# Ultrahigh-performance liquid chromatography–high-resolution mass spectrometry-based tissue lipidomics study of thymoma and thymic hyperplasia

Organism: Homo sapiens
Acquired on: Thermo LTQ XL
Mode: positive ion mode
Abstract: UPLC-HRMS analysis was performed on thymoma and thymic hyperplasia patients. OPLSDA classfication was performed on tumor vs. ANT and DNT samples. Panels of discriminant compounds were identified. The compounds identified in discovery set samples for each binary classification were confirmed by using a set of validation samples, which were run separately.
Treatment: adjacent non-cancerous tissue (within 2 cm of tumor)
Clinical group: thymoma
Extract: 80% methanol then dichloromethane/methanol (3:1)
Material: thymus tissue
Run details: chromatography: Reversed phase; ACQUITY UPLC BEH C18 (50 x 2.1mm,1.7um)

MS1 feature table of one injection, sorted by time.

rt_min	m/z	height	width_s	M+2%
16.77	385.349	6.9e3	6	-
16.79	379.000	6.4e3	13	-
16.79	974.872	6.3e3	8	-
16.79	138.054	6.1e3	12	-
16.79	531.348	6.0e3	19	-
16.82	978.845	3.1e4	7	-
16.82	144.101	9.1e3	10	-
16.82	104.114	6.2e3	18	-
16.82	141.113	6.1e3	10	-
16.82	114.091	5.1e3	13	-
16.84	114.065	6.5e3	10	-
16.85	912.798	2.5e4	7	-
16.85	102.757	2.5e4	10	-
16.85	102.869	1.2e4	10	-
16.87	436.341	5.2e4	10	-
16.87	940.829	2.1e4	6	-
16.87	812.759	9.7e3	9	-
16.87	105.872	7.5e3	5	-
16.87	865.724	6.0e3	6	-
16.87	839.707	5.9e3	5	-
16.87	891.737	5.9e3	5	-
16.89	116.143	5.4e4	11	-
16.89	708.509	9.4e3	11	-
16.89	980.849	8.6e3	8	-
16.94	848.734	1.9e4	4	-
16.94	928.867	1.4e4	7	-
16.97	874.902	3.7e4	8	-
16.97	874.683	3.3e4	7	-
16.97	906.755	2.6e4	11	-
16.97	879.808	1.8e4	14	-
16.97	198.735	1.5e4	10	-
16.97	902.934	9.7e3	9	-
16.97	198.738	8.5e3	6	-
16.98	283.741	4.2e4	7	-
16.98	904.842	3.9e4	4	-
16.98	874.577	3.1e4	6	-
16.98	225.203	2.6e4	7	-
16.98	875.009	2.3e4	6	-
16.98	794.915	2.2e4	8	-
16.98	225.454	1.9e4	7	-
16.98	902.908	1.5e4	8	-
16.98	225.706	1.3e4	10	-
16.98	900.579	1.3e4	4	-
16.98	915.806	1.3e4	6	-
16.98	221.915	1.2e4	7	-
16.98	874.471	1.1e4	6	-
16.98	212.195	1.1e4	9	-
16.98	839.745	1.1e4	7	-
16.98	874.488	9.7e3	5	-
16.98	222.043	8.0e3	4	-
16.98	198.717	5.7e3	11	-
17.00	218.699	4.8e4	7	-
17.00	956.858	3.4e4	11	-
17.00	198.727	3.2e4	4	-
17.00	218.950	2.6e4	7	-
17.00	904.797	2.3e4	9	-
17.00	896.716	2.3e4	7	-
17.00	617.933	1.4e4	4	-
17.00	218.824	1.3e4	7	-
17.00	196.930	1.2e4	7	-
17.00	852.776	1.2e4	6	-
17.00	524.431	1.1e4	8	-
17.00	875.115	1.1e4	5	-
17.00	874.513	9.6e3	7	-
17.00	867.322	9.3e3	4	-
17.00	190.721	8.1e3	8	-
17.00	360.361	7.6e3	28	-
17.01	879.738	6.8e4	11	25
17.01	901.836	5.8e4	10	-
17.01	196.849	5.0e4	6	-
17.01	900.891	4.3e4	7	50
17.01	100.537	3.7e4	7	-
17.01	900.733	3.6e4	8	57
17.01	900.704	3.5e4	7	-
17.01	900.722	3.2e4	7	59
17.01	900.911	2.8e4	8	-
17.01	901.724	2.3e4	6	-
17.01	849.735	2.0e4	7	-
17.01	900.671	1.9e4	9	-
17.01	900.682	1.7e4	6	-
17.01	875.082	1.7e4	5	-
17.01	900.638	1.6e4	7	-
17.01	900.954	1.4e4	7	-
17.01	876.027	1.3e4	5	-
17.01	442.765	7.7e3	6	-
17.01	755.179	7.6e3	5	-
17.01	487.038	6.2e3	12	-
17.03	905.752	4.4e4	11	-
17.03	848.736	3.9e4	6	-
17.03	273.493	3.4e4	6	-
17.03	198.729	3.0e4	8	-
17.03	921.726	2.1e4	11	-
17.03	857.755	1.8e4	5	-
17.03	601.490	1.5e4	4	-
17.03	874.524	1.4e4	7	-
17.03	928.790	1.3e4	12	-
17.03	932.842	1.3e4	8	-
17.03	929.871	1.3e4	5	-
17.03	875.993	1.3e4	7	-
17.03	196.769	1.1e4	7	-
17.03	883.774	1.1e4	8	-
17.03	907.761	8.7e3	10	-
17.03	601.476	8.1e3	9	-
17.03	840.747	6.6e3	9	-
17.04	895.712	2.6e4	10	-
17.04	853.724	2.3e4	12	-
17.04	198.733	2.0e4	9	-
17.04	856.774	9.7e3	5	-
17.06	531.349	5.2e3	9	-
17.07	102.981	2.4e4	10	-
17.09	952.829	6.5e4	8	-
17.10	117.138	7.3e3	12	-
17.10	104.114	6.4e3	11	-
17.10	103.122	6.3e3	13	-
17.10	870.753	5.1e3	10	-
17.12	914.814	6.2e4	8	-
17.12	980.861	1.8e4	8	22
17.12	171.185	6.3e3	9	-
17.12	864.822	6.3e3	5	-
17.12	158.964	6.2e3	6	-
17.13	101.872	1.5e4	5	-
17.13	114.091	6.5e3	9	-
17.15	942.845	2.7e4	8	-
17.15	143.154	7.7e3	8	-
17.15	137.045	6.5e3	13	-
17.15	867.739	6.0e3	6	-
17.15	841.723	6.0e3	6	-
17.15	893.754	5.8e3	6	-
17.15	897.770	5.5e3	10	-
17.17	436.341	4.9e4	10	-
17.17	829.724	8.3e3	5	-
17.17	792.706	6.3e3	10	-
17.18	100.538	4.5e4	5	-
17.18	114.066	6.0e3	12	-
17.22	121.119	6.4e3	11	-
17.23	903.903	1.6e4	7	-
17.23	273.493	1.5e4	10	-
17.23	930.801	1.4e4	8	-
17.23	930.883	1.2e4	10	-
17.23	121.119	9.7e3	13	-
17.23	198.734	7.3e3	10	-
17.23	102.129	5.4e3	8	-
17.25	196.850	3.5e4	7	-
17.25	103.316	2.4e4	6	-
17.25	198.729	2.3e4	9	-
17.25	876.601	2.1e4	5	-
17.25	904.910	1.6e4	7	-
17.25	905.866	1.5e4	6	-
17.25	226.209	1.3e4	7	-
17.25	878.001	1.3e4	5	-
17.25	883.759	1.2e4	11	-
17.25	877.034	1.1e4	6	-
17.25	877.073	1.1e4	5	-
17.25	859.771	1.0e4	9	-
17.25	903.613	1.0e4	3	-
17.25	917.823	9.8e3	4	-
17.25	577.484	9.5e3	7	-
17.25	222.419	9.0e3	5	-
17.25	877.142	7.7e3	5	-
17.25	877.977	7.2e3	6	-
17.25	219.328	6.6e3	5	-
17.25	196.770	6.5e3	10	-
17.26	219.203	3.1e4	6	-
17.26	903.761	2.3e4	6	-
17.26	877.679	2.3e4	5	-
17.26	877.938	2.2e4	6	-
17.26	225.707	1.9e4	8	-
17.26	219.454	1.5e4	8	-
17.26	877.900	1.4e4	8	-
17.26	877.093	1.4e4	5	-
17.26	877.053	1.4e4	6	-
17.26	198.722	1.3e4	5	-
17.26	225.957	1.2e4	8	-
17.26	877.110	1.0e4	5	-
17.26	904.940	8.3e3	7	-
17.26	223.148	7.8e3	10	-
17.26	934.872	7.3e3	9	-
17.26	946.846	7.2e3	9	-
17.26	986.907	7.0e3	11	-
17.28	904.796	5.0e4	5	28
17.28	283.741	3.2e4	6	-
17.28	878.758	2.9e4	4	-
17.28	100.761	2.7e4	9	-
17.28	923.742	1.9e4	11	-
17.28	904.889	1.7e4	9	-
17.28	794.898	1.5e4	4	-
17.28	876.563	1.5e4	6	-
17.28	603.456	1.3e4	5	-
17.28	931.821	1.1e4	6	-
17.28	212.699	9.1e3	7	-
17.28	196.930	8.6e3	7	-
17.28	577.470	7.1e3	6	-
17.28	168.123	6.4e3	13	-
17.28	190.714	5.7e3	8	-
17.29	881.753	6.8e4	10	-
17.29	907.767	3.6e4	11	27
17.29	876.925	2.2e4	7	-
17.29	897.727	2.1e4	10	-
17.29	429.100	1.7e4	6	-
17.29	877.647	1.4e4	5	-
